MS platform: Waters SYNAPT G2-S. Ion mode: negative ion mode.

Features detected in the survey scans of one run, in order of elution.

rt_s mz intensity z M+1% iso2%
837 323.851 7.3e2 - - -
837 427.851 6.8e2 - - -
837 574.749 5.7e2 - - -
837 191.934 5.4e2 - - -
837 307.887 5.3e2 - - -
837 218.865 4.8e2 - - -
837 330.873 3.6e2 - - -
837 422.814 3.2e2 - - -
837 456.782 3.0e2 - - -
837 197.902 3.0e2 - - -
837 318.874 1.8e2 - - -
837 421.805 1.8e2 - - -
841 117.935 7.2e2 - - -
841 398.857 2.3e2 - - -
841 563.719 2.1e2 - - -
841 312.837 2.1e2 - - -
841 490.800 1.9e2 - - -
841 295.902 1.4e2 - - -
846 163.941 9.5e2 - - -
846 624.792 4.6e2 - - -
846 496.775 3.8e2 - - -
846 152.923 3.5e2 - - -
846 560.782 2.8e2 - - -
846 357.868 1.8e2 - - -
849 497.771 1.3e2 - - -
854 397.820 1.5e2 - - -
854 231.871 1.5e2 - - -
857 349.848 2.6e2 - - -
861 325.179 2.3e2 - - -
861 388.800 1.2e2 - - -
865 385.867 4.1e2 - - -
865 318.878 2.0e2 - - -
865 164.895 1.4e2 - - -
865 453.852 1.4e2 - - -
865 650.858 1.0e2 - - -
869 307.849 2.6e2 - - -
873 254.924 5.3e2 - - -
873 309.867 3.0e2 - - -
